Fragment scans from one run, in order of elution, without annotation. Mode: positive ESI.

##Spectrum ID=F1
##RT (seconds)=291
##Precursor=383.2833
#Ion m/z, abundance
171.137, 100
172.141, 13
365.253, 10
366.258, 4

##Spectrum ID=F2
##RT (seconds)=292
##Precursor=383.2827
#Ion m/z, abundance
171.137, 100
365.254, 13
172.140, 12
366.258, 2

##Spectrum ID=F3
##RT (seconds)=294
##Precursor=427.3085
#Ion m/z, abundance
171.137, 100
409.278, 20
172.141, 11
410.284, 5
89.060, 2
133.084, 2

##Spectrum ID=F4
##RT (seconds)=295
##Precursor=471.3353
#Ion m/z, abundance
171.137, 100
453.306, 18
172.141, 11
454.310, 6
471.335, 5
133.085, 3
89.059, 3

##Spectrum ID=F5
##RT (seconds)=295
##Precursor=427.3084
#Ion m/z, abundance
171.137, 100
409.279, 14
172.141, 14
410.281, 4
427.311, 3
89.060, 2

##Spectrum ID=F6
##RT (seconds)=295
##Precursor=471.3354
#Ion m/z, abundance
171.137, 100
453.306, 18
172.140, 12
471.337, 5
454.308, 4
133.084, 3
89.059, 2

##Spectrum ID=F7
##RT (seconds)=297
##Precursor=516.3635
#Ion m/z, abundance
171.137, 100
514.359, 24
497.332, 20
172.140, 11
498.336, 5
133.084, 4
89.059, 4

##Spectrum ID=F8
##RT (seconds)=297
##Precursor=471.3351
#Ion m/z, abundance
171.137, 100
453.305, 20
172.141, 12
454.309, 7
471.336, 5
133.083, 4
89.060, 3
177.111, 2

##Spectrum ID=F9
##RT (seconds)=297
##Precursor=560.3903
#Ion m/z, abundance
171.137, 100
558.384, 41
541.358, 18
172.140, 10
133.085, 5
542.361, 5
89.059, 5
177.111, 3
560.390, 3

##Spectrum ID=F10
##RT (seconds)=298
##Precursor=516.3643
#Ion m/z, abundance
171.137, 100
514.358, 22
497.331, 18
172.140, 10
498.336, 5
133.085, 4
89.060, 3
177.114, 2

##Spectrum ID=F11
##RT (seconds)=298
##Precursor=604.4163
#Ion m/z, abundance
171.137, 100
602.411, 56
585.383, 16
172.140, 12
133.085, 7
89.059, 6
586.390, 6
604.416, 4
177.111, 3
463.249, 2

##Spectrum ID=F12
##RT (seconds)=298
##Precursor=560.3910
#Ion m/z, abundance
171.137, 100
558.385, 43
541.358, 22
172.140, 12
133.085, 6
542.364, 6
89.059, 4
177.111, 4
560.389, 2

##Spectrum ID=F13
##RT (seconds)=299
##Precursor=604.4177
#Ion m/z, abundance
171.137, 100
602.410, 56
585.385, 17
172.141, 11
133.085, 6
89.059, 6
586.390, 4
604.415, 3
177.110, 2

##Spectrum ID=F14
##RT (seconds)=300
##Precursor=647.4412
#Ion m/z, abundance
171.137, 100
647.441, 21
629.411, 14
172.140, 11
133.085, 8
89.059, 7
630.413, 5
177.112, 2

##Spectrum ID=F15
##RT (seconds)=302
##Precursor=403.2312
#Ion m/z, abundance
403.232, 100
171.137, 69
89.060, 12
133.085, 10
172.141, 9
177.113, 9
400.721, 7
127.111, 4
155.095, 3
87.042, 3
147.116, 3
325.212, 3
90.062, 2
343.133, 2
109.098, 2
135.077, 2
401.223, 2
247.110, 2
269.196, 2
83.085, 2
124.068, 2
161.123, 2
297.221, 2
134.086, 2
253.123, 2
85.067, 2
182.042, 2
295.185, 2
355.120, 2
174.065, 2
223.169, 2
151.146, 1
142.086, 1
146.095, 1
200.046, 1
276.158, 1

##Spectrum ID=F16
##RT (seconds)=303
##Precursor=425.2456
#Ion m/z, abundance
425.244, 100
171.137, 92
133.085, 15
89.059, 12
172.142, 11
177.110, 9
127.112, 7
423.194, 5
90.063, 3
422.737, 3
188.101, 3
131.075, 3
407.278, 3
283.224, 3
146.095, 3
363.176, 2
155.096, 2
144.082, 2
81.070, 2
147.116, 2
409.276, 2
423.262, 2

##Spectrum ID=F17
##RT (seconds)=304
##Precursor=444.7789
#Ion m/z, abundance
171.137, 100
127.110, 9
89.059, 9
133.086, 5
177.113, 4
188.101, 4
273.173, 4
173.138, 4
172.141, 4
87.042, 3
221.136, 3
293.189, 3
436.274, 2
155.099, 2
427.285, 2
146.098, 2
197.088, 2
417.190, 2

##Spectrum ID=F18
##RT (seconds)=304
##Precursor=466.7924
#Ion m/z, abundance
171.137, 100
127.111, 10
89.060, 7
133.089, 7
407.196, 6
172.137, 6
458.281, 4
188.100, 4
166.088, 3
107.083, 3
316.152, 3
173.141, 3
325.211, 3
464.311, 3
177.109, 3
289.164, 3
320.179, 2
122.103, 2
144.076, 2
284.142, 2
295.689, 2
414.152, 2
229.138, 2
447.238, 2
465.210, 2
119.085, 2
287.156, 2

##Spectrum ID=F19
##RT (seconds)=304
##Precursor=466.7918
#Ion m/z, abundance
171.137, 100
89.060, 13
172.142, 10
133.085, 9
407.198, 7
229.141, 7
127.110, 6
391.143, 6
409.153, 5
188.103, 4
458.278, 3
109.099, 3
418.163, 3
93.070, 3
465.255, 3
112.075, 3
155.099, 3
290.163, 3
281.175, 3
144.075, 3
429.278, 3
465.279, 3
449.259, 3
131.086, 2
199.126, 2
348.193, 2
384.219, 2
432.164, 2
196.088, 2
289.184, 2
102.067, 2
227.179, 2
95.085, 2
139.077, 2

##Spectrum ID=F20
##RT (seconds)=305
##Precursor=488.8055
#Ion m/z, abundance
171.138, 100
133.085, 15
172.141, 15
89.059, 13
177.118, 9
295.180, 9
480.297, 7
75.069, 7
221.131, 6
215.137, 6
385.095, 6
145.105, 6
210.128, 6
469.334, 6
474.132, 6
487.297, 6
199.141, 5
457.277, 5
188.101, 5
386.201, 5
405.150, 5
155.103, 5
295.107, 5
81.068, 5
349.195, 5
317.180, 4
145.048, 4
174.098, 4
250.053, 4
270.184, 4
361.182, 4
423.233, 4
189.057, 4
225.009, 4
303.218, 4
414.202, 4

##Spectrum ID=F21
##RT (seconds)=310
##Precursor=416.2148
#Ion m/z, abundance
119.085, 100
135.079, 15
120.089, 12
281.138, 3
133.065, 3
416.215, 2
129.053, 2

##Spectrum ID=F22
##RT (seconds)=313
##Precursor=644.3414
#Ion m/z, abundance
311.257, 100
162.074, 95
644.333, 90
641.268, 35
335.172, 27
642.273, 17
642.387, 16
199.142, 14
239.142, 13
239.114, 13
155.009, 13
521.253, 12
581.263, 12
253.139, 12
155.036, 11
185.127, 11
353.179, 11
223.174, 10
480.255, 10
556.366, 10
531.329, 9
105.066, 9
527.291, 9
87.043, 9
189.164, 9
468.356, 9
233.130, 8
465.265, 8
522.240, 8
188.140, 8
201.126, 8
127.034, 8
149.130, 8
195.992, 8
255.199, 8
157.102, 8

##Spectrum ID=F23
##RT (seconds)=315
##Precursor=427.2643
#Ion m/z, abundance
285.241, 100
408.252, 17
286.245, 15
427.265, 12
254.245, 10
365.208, 8
216.062, 4
287.248, 3
409.252, 3
366.211, 3
198.055, 2
425.244, 2

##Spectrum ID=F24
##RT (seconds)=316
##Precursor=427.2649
#Ion m/z, abundance
285.243, 100
286.242, 19
408.253, 11
409.255, 6
121.096, 5
425.260, 5
254.249, 5
131.089, 5
173.021, 5
365.223, 5
424.067, 5
95.085, 5
427.269, 5
247.162, 4
155.013, 4
425.212, 4
317.204, 4
151.121, 4
287.240, 4
95.049, 4
147.083, 4
124.014, 3
125.070, 3
145.062, 3
216.064, 3
229.201, 3
319.240, 3
323.260, 3
231.179, 3
277.095, 3
122.107, 3
366.209, 3
308.262, 3
351.089, 3
104.054, 3
168.114, 3

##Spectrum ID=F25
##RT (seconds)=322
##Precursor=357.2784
#Ion m/z, abundance
332.199, 100
357.274, 78
147.117, 33
215.177, 31
121.102, 30
341.250, 27
136.126, 27
80.974, 22
278.145, 22
333.285, 22
81.067, 20
171.081, 20
203.152, 20
223.171, 20
219.024, 18
314.194, 18
181.116, 18
195.134, 18
95.084, 16
107.083, 16
165.125, 16
235.171, 16
257.196, 16
345.172, 16
179.112, 16
243.113, 16
271.208, 16
333.200, 16
174.099, 15
217.989, 15
177.162, 14
149.130, 14
161.130, 14
175.129, 14
263.162, 14
265.224, 14

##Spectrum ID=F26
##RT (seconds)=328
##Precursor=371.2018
#Ion m/z, abundance
371.202, 100
147.082, 12
121.062, 10
286.149, 6
148.082, 5
229.150, 5
367.937, 5
355.958, 5
275.203, 5
283.175, 5
139.047, 5
319.654, 5
161.035, 4
354.263, 4
185.092, 4
351.145, 4
351.177, 4
123.078, 4
207.139, 4
279.211, 4
146.104, 4
351.230, 4
352.286, 4
369.258, 4
121.098, 3
291.131, 3
347.211, 3
161.093, 3
195.129, 3
240.070, 3
330.182, 3
283.144, 3
331.946, 3
335.257, 3
367.105, 3
95.088, 3

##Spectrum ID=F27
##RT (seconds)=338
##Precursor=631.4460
#Ion m/z, abundance
199.169, 100
631.446, 16
200.172, 13
613.417, 13
133.085, 7
614.423, 6
89.059, 4
177.111, 2

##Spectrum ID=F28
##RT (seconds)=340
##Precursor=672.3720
#Ion m/z, abundance
672.370, 100
339.289, 72
162.076, 61
340.292, 19
669.315, 16
493.294, 14
199.168, 12
155.010, 5
511.302, 5
670.320, 4
247.055, 4
475.289, 4
349.180, 4
163.077, 3
173.021, 3
654.366, 3
609.275, 3
670.431, 3
171.139, 3
494.291, 2
133.085, 2
657.443, 2
121.103, 2
144.066, 2
512.329, 2
599.323, 2
299.207, 2
341.283, 2
200.174, 2
419.252, 2
669.418, 2
265.250, 2
89.059, 2
429.247, 2

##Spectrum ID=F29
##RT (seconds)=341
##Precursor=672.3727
#Ion m/z, abundance
339.288, 100
672.374, 98
162.075, 75
340.295, 25
669.309, 14
493.290, 13
511.306, 9
163.079, 7
475.282, 6
144.065, 6
247.060, 6
155.009, 5
670.327, 5
173.019, 5
229.046, 5
265.251, 4
609.285, 4
227.176, 4
133.087, 4
489.245, 4
549.276, 3
494.303, 3
177.114, 3
654.372, 3
119.083, 3
476.286, 2
341.296, 2
124.080, 2
121.107, 2
610.289, 2

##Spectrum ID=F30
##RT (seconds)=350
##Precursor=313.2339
#Ion m/z, abundance
313.234, 100
159.069, 2
184.077, 1
172.074, 1
160.081, 1
186.091, 1
186.054, 1
296.074, 1
162.056, 1
212.105, 1
96.089, 1
211.174, 1
196.075, 1
111.122, 1
311.226, 1

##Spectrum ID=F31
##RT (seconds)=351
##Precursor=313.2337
#Ion m/z, abundance
313.234, 100
159.065, 2
183.069, 1
153.085, 1
172.074, 1
199.078, 1
143.080, 1
185.082, 1
263.105, 1
170.120, 1
311.193, 1
216.099, 1
186.787, 1
162.060, 1
243.203, 1
175.060, 1
111.112, 1
215.173, 1
295.192, 1

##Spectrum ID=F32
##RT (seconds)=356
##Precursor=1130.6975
#Ion m/z, abundance
480.309, 100
339.288, 32
481.311, 28
462.301, 14
340.292, 7
308.291, 5
482.319, 4
463.305, 3
480.179, 2

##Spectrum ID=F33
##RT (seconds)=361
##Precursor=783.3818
#Ion m/z, abundance
783.383, 100
781.403, 67
723.350, 26
663.334, 16
721.383, 16
780.377, 13
722.387, 9
603.311, 8
177.111, 8
601.342, 8
779.454, 8
423.242, 7
543.286, 6
661.361, 6
143.083, 5
93.071, 5
780.518, 5
199.152, 5
779.520, 5
779.373, 4
229.144, 4
587.649, 4
213.159, 4
237.169, 4
542.307, 4
781.536, 4
91.081, 4
134.095, 3
525.333, 3
776.723, 3
683.392, 3
247.084, 3
323.277, 3
384.171, 3
397.291, 3
582.054, 3

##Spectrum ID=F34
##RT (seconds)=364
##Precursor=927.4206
#Ion m/z, abundance
927.421, 100
925.443, 26
867.402, 20
807.388, 12
305.227, 11
306.225, 7
868.382, 7
525.262, 7
627.317, 6
925.549, 6
868.450, 6
185.130, 6
808.393, 6
747.366, 6
923.557, 5
687.331, 5
805.398, 5
625.342, 5
923.461, 5
865.411, 4
924.566, 4
197.130, 4
567.299, 4
365.246, 4
147.118, 3
339.209, 3
924.448, 3
526.265, 3
366.246, 3
146.099, 3
327.286, 3
455.163, 3
519.331, 3
443.252, 3
194.111, 3
225.162, 3

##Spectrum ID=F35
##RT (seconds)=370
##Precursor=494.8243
#Ion m/z, abundance
227.199, 100
353.304, 50
354.306, 16
228.203, 16
89.059, 15
133.086, 9
177.113, 5
486.812, 4
486.314, 4
183.174, 3
210.117, 2
494.823, 2
95.086, 2

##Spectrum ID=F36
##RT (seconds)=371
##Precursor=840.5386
#Ion m/z, abundance
840.539, 100
837.505, 5
227.199, 4
838.006, 4
836.583, 3
228.205, 3
639.360, 2
838.512, 2
837.587, 2
229.205, 1

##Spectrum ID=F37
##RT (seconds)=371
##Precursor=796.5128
#Ion m/z, abundance
796.513, 100
793.479, 5
227.200, 3
793.981, 3
595.331, 3
792.561, 3
228.204, 3
794.478, 2
133.086, 1
89.059, 1

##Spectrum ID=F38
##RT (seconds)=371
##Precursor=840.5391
#Ion m/z, abundance
840.539, 100
227.200, 5
836.590, 3
228.203, 3
639.357, 2
837.505, 2
838.006, 2
838.509, 1
837.591, 1
229.205, 1

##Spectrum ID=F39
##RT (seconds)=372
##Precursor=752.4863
#Ion m/z, abundance
752.487, 100
551.305, 3
228.203, 2
227.199, 2
749.955, 2
749.452, 1

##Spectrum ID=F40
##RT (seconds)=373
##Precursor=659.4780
#Ion m/z, abundance
227.200, 100
659.478, 19
228.203, 17
641.447, 11
133.085, 6
89.059, 5
642.451, 4
177.111, 3

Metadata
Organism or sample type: Homo sapiens
Mass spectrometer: maXis
Study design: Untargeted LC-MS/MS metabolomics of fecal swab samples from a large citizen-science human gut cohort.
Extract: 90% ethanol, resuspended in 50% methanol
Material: feces
Clinical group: unhealthy (not otherwise specified)
Title: AmericanGut3K dataset
Accession: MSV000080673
